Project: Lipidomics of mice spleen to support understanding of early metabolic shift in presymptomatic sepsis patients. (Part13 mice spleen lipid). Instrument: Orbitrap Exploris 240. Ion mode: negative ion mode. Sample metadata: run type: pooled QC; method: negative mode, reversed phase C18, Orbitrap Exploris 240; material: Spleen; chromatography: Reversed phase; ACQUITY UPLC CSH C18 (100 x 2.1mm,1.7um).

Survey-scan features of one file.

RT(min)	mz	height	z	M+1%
10.54	1047.239	7.5e5	-	-
10.54	1027.106	4.8e5	-	-
10.54	903.516	3.7e5	-	-
10.54	1094.442	2.9e5	1	70
10.54	804.196	2.8e5	-	-
10.54	1070.144	2.8e5	-	-
10.54	1044.177	2.7e5	-	-
10.54	227.495	2.3e5	-	-
10.54	1177.154	2.2e5	-	-
10.54	256.568	2.2e5	-	-
10.55	1033.247	9.4e5	-	-
10.55	743.542	6.4e5	-	-
10.55	1138.247	5.5e5	-	-
10.55	864.506	4.4e5	-	-
10.55	898.502	3.0e5	-	-
10.55	805.195	2.7e5	-	-
10.55	970.500	2.4e5	-	-
10.55	317.072	2.2e5	-	-
10.55	912.467	2.0e5	-	-
10.55	1040.227	2.0e5	-	-
10.56	965.487	4.8e5	1	37
10.56	1147.198	4.0e5	-	-
10.56	729.177	3.3e5	-	-
10.56	951.143	3.0e5	1	95
10.56	1086.249	2.4e5	-	-
10.56	226.025	2.1e5	-	-
10.56	731.176	1.9e5	-	-
10.57	1145.085	3.7e5	-	-
10.57	949.509	2.0e5	-	-
10.57	770.551	1.9e5	-	-
10.57	1031.147	1.9e5	-	-
10.58	742.539	1.3e6	-	-
10.58	1081.171	3.0e5	-	-
10.58	880.519	2.3e5	1	90
10.58	1006.243	1.9e5	-	-
10.59	1032.470	3.8e5	-	-
10.59	1140.234	3.4e5	-	-
10.59	642.108	3.3e5	1	61
10.59	1102.212	2.3e5	-	-
10.60	1100.214	1.1e6	-	-
10.60	891.177	1.9e5	1	81
10.61	1176.153	3.3e5	-	-
10.62	595.101	1.5e6	1	56
10.62	1026.172	1.1e6	-	-
10.62	801.126	1.9e5	-	-
10.63	1128.176	8.0e5	-	-
10.63	641.107	3.9e5	-	-
10.63	1029.168	3.4e5	1	54
10.64	943.184	2.1e5	1	55
10.64	1102.115	1.9e5	1	109
10.65	1142.085	5.3e5	1	82
10.65	840.612	4.4e5	1	56
10.65	860.540	2.8e5	1	48
10.65	1129.114	2.8e5	1	85
10.65	879.126	2.6e5	1	61
10.65	1112.147	1.9e5	-	-
10.66	304.914	7.9e5	-	-
10.66	878.133	3.2e5	-	-
10.66	1113.147	2.6e5	-	-
10.68	1011.200	7.3e5	1	79
10.70	966.195	1.5e6	1	86
10.70	875.145	6.9e5	1	84
10.71	893.155	1.6e6	1	86
10.71	965.195	1.5e6	-	-
10.72	803.104	4.9e5	1	80
10.72	1146.088	3.5e5	-	-
10.73	1003.168	1.9e5	1	62
10.74	584.526	2.5e5	1	44
10.75	1136.064	3.1e5	-	-
10.75	1147.090	2.5e5	-	-
10.76	1149.091	1.9e5	-	-
10.79	1138.063	3.6e5	1	84
10.79	1137.065	2.4e5	-	-
10.80	249.978	7.7e5	-	-
10.80	231.932	3.9e5	-	-
10.80	352.853	3.3e5	-	-
10.80	1148.092	3.0e5	-	-
10.85	818.591	1.9e5	-	-
10.88	832.567	2.5e5	1	45
10.90	979.152	1.9e5	1	61
10.91	866.627	2.5e5	1	60
10.91	986.048	2.1e5	1	79
10.92	988.046	2.7e5	1	64
10.92	996.077	2.2e5	1	90
10.93	743.139	7.0e5	1	70
10.93	977.152	2.8e5	1	85
10.94	891.176	2.9e5	1	86
10.94	801.126	2.2e5	1	80
10.95	940.484	1.9e5	1	57
10.97	810.527	4.3e5	1	53
10.97	1131.131	4.0e5	1	106
10.97	872.497	3.2e5	1	46
10.98	256.955	5.1e5	-	-
10.99	856.606	8.0e5	1	52
11.00	953.121	7.8e5	1	90
11.00	493.242	3.8e5	-	-
11.00	299.002	2.8e5	-	-
11.03	221.025	4.4e5	-	-
11.03	217.866	3.0e5	-	-
11.04	210.950	6.3e5	-	-
11.05	1071.167	1.3e6	1	99
11.05	818.531	4.7e5	1	50
11.05	1089.160	2.9e5	1	98
11.05	1063.136	2.7e5	-	-
11.05	1085.128	2.2e5	1	108
11.06	880.501	3.0e5	1	51
11.06	904.502	2.2e5	-	-
11.06	1062.138	2.1e5	-	-
11.07	1139.154	5.3e5	1	86
11.08	842.529	3.2e5	1	50
11.08	229.874	2.1e5	-	-
11.09	1088.159	3.0e5	-	-
11.09	1061.138	2.1e5	-	-
11.09	1064.136	1.9e5	-	-
11.15	858.581	3.4e5	1	47
11.16	983.205	2.5e5	1	89
11.16	936.111	1.9e5	1	80
11.18	1188.136	2.5e5	1	106
11.18	1031.157	2.1e5	1	37
11.18	1209.060	1.9e5	1	78
11.19	1206.060	2.0e5	-	-
11.22	1187.136	2.7e5	-	-
11.24	215.868	4.7e5	-	-
11.24	1196.031	3.0e5	1	100
11.24	341.049	2.5e5	1	13
11.24	1207.061	2.4e5	1	114
11.24	352.853	2.3e5	-	-
11.24	231.918	1.9e5	-	-
11.25	1198.030	4.8e5	1	71
11.34	776.557	8.7e5	1	49
11.35	1073.166	4.8e5	1	61
11.41	862.184	2.1e5	-	-
11.42	743.139	1.8e6	1	76
11.42	1002.100	2.3e5	1	67
11.44	996.077	1.6e6	1	79
11.44	978.018	7.3e5	1	67
11.44	976.019	5.1e5	1	72
11.44	1010.128	3.9e5	1	75
11.45	949.158	2.9e5	1	83
11.45	863.183	2.0e5	1	48
11.46	977.152	1.3e6	1	81
11.46	861.183	2.7e5	-	-
11.46	815.178	2.2e5	1	82
11.49	1006.106	9.8e5	1	77
11.49	239.949	8.9e5	-	-
11.49	1124.169	8.4e5	1	97
11.49	225.897	8.3e5	-	-
11.49	352.853	7.1e5	-	-
11.49	231.932	6.2e5	-	-
11.49	205.988	5.8e5	-	-
11.49	229.920	3.2e5	-	-
11.49	241.946	3.0e5	-	-
11.49	1020.155	2.8e5	1	80
11.49	227.894	2.6e5	-	-
11.49	1029.251	1.9e5	-	-
11.57	840.612	4.5e5	1	55
11.57	816.612	2.2e5	-	-
11.58	752.559	6.2e5	1	48
11.73	700.528	1.2e6	1	47
11.73	1139.153	2.3e5	1	109
11.78	792.554	6.5e5	1	54
11.81	1198.029	2.6e5	1	84
11.82	768.554	1.3e6	1	47
11.82	778.574	3.7e5	1	46
11.83	1028.159	8.3e5	-	-
11.83	953.121	2.6e5	-	-
11.83	1030.157	2.3e5	1	46
11.86	205.840	5.0e5	-	-
11.87	1029.158	5.1e5	-	-
11.87	955.120	2.0e5	-	-
11.89	219.845	7.6e5	-	-
11.92	207.837	5.1e5	-	-
11.92	1229.204	2.4e5	1	109
11.92	255.822	2.1e5	-	-
11.92	1071.168	2.0e5	1	105
11.93	1141.153	2.3e5	1	66
11.93	257.819	2.3e5	-	-
11.93	209.834	1.9e5	-	-
11.95	494.106	2.0e5	-	-
11.96	261.892	2.6e5	-	-
11.96	881.505	2.4e5	1	39
11.96	492.109	2.1e5	-	-
11.96	1161.218	1.9e5	1	95
11.97	818.531	7.5e5	1	51
11.97	882.622	5.0e5	1	50
11.97	1115.212	3.0e5	1	100
11.97	948.489	2.8e5	1	54
11.97	886.518	2.4e5	1	52
11.98	502.138	2.8e5	1	27
11.99	880.501	4.5e5	-	-
12.00	221.842	5.2e5	-	-
12.01	1057.224	3.2e5	1	103
12.04	1060.223	2.0e5	1	52
12.09	803.628	9.8e5	1	48
12.09	829.643	3.2e5	1	57
12.09	803.103	1.9e5	1	65
12.10	776.559	1.2e6	1	54
12.10	1080.191	1.2e6	1	98
12.10	965.194	9.7e5	1	89
12.10	1028.188	8.7e5	1	100
